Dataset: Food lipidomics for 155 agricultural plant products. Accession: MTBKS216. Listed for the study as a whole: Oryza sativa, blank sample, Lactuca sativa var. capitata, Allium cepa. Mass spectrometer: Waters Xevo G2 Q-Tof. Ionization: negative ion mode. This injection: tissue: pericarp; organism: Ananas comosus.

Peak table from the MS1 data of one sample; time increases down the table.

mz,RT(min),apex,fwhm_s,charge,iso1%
255.823,8.55,5.7e2,1,-,-
320.714,8.55,4.2e2,4,-,-
733.709,8.55,2.1e2,3,-,-
134.897,8.55,2.3e2,1,-,-
148.054,8.57,3.6e2,3,-,-
130.044,8.57,2.4e2,2,-,-
159.979,8.58,4.8e2,2,-,-
144.925,8.58,2.2e2,4,-,-
670.455,8.58,2.0e2,4,-,-
699.505,8.58,4.3e2,3,-,-
107.025,8.58,2.1e2,1,-,-
142.882,8.59,7.0e2,1,-,-
191.022,8.59,3.1e2,2,-,-
146.965,8.59,3.6e2,2,-,-
221.843,8.59,2.6e2,3,-,-
1025.854,8.59,2.4e2,1,-,-
146.879,8.61,4.4e2,2,-,-
324.716,8.61,3.1e2,2,-,-
695.461,8.61,7.2e2,4,1,46
783.583,8.61,3.1e2,3,-,-
123.058,8.61,2.9e2,2,-,-
322.714,8.62,5.9e2,2,-,-
122.032,8.62,2.6e2,2,-,-
199.810,8.62,2.2e2,2,-,-
187.942,8.62,2.1e2,2,-,-
101.933,8.62,2.3e2,1,-,-
257.822,8.63,2.3e2,3,-,-
700.487,8.63,2.9e2,2,-,-
107.026,8.64,3.1e2,1,-,-
160.892,8.64,2.2e2,2,-,-
695.473,8.65,6.4e2,2,-,-
699.489,8.65,4.7e2,2,-,-
146.964,8.66,3.3e2,3,-,-
134.034,8.66,3.0e2,3,-,-
106.038,8.66,2.6e2,2,-,-
695.462,8.66,5.9e2,3,-,-
221.841,8.66,5.7e2,2,-,-
182.839,8.66,2.3e2,3,-,-
146.968,8.68,3.2e2,3,-,-
670.447,8.68,2.5e2,4,-,-
107.025,8.68,2.7e2,2,-,-
191.016,8.68,2.4e2,3,-,-
243.899,8.68,2.1e2,2,-,-
219.847,8.69,5.0e2,2,-,-
157.931,8.69,3.6e2,2,-,-
187.943,8.69,3.6e2,1,-,-
261.895,8.69,2.8e2,2,-,-
144.881,8.69,5.2e2,7,-,-
318.720,8.69,4.4e2,2,-,-
699.491,8.69,3.0e2,2,-,-
115.005,8.69,2.4e2,2,-,-
121.039,8.70,2.2e2,2,-,-
980.802,8.70,4.9e2,2,-,-
159.975,8.71,3.2e2,2,-,-
123.057,8.71,3.8e2,2,-,-
669.447,8.71,3.6e2,3,-,-
160.840,8.71,2.1e2,1,-,-
221.842,8.72,5.0e2,2,-,-
217.989,8.72,2.1e2,2,-,-
195.813,8.72,6.1e2,8,-,-
696.471,8.72,5.0e2,2,-,-
673.488,8.73,6.9e2,4,-,-
115.003,8.73,3.0e2,2,-,-
670.457,8.73,2.1e2,3,-,-
320.715,8.74,4.0e2,6,-,-
106.041,8.74,2.1e2,1,-,-
195.809,8.74,5.1e2,2,-,-
101.936,8.74,3.4e2,1,-,-
299.200,8.75,8.2e2,3,-,-
322.719,8.75,4.7e2,2,-,-
971.787,8.75,3.0e2,2,-,-
257.821,8.76,3.6e2,2,-,-
981.831,8.76,3.5e2,3,-,-
219.844,8.76,3.8e2,2,-,-
672.475,8.76,3.8e2,3,-,-
344.183,8.76,3.1e2,4,-,-
199.801,8.76,2.5e2,2,-,-
144.884,8.77,7.4e2,4,-,-
219.849,8.77,4.4e2,3,-,-
674.490,8.77,3.8e2,4,-,-
261.886,8.77,2.2e2,6,-,-
121.031,8.77,2.1e2,2,-,-
299.195,8.79,6.5e2,2,-,-
696.470,8.79,3.4e2,6,-,-
146.968,8.79,2.8e2,3,-,-
699.495,8.79,5.5e2,3,-,-
195.815,8.80,4.2e2,1,-,-
971.776,8.80,2.2e2,3,-,-
142.880,8.80,3.2e2,3,-,-
617.608,8.80,2.9e2,3,-,-
299.203,8.81,7.9e2,4,-,-
109.039,8.81,6.6e2,3,-,-
700.498,8.81,4.5e2,3,-,-
997.810,8.81,3.5e2,2,-,-
101.942,8.81,2.8e2,2,-,-
698.474,8.81,2.2e2,4,-,-
695.467,8.82,7.8e2,2,-,-
146.033,8.82,6.9e2,2,-,-
969.789,8.82,4.7e2,2,-,-
123.056,8.82,2.3e2,2,-,-
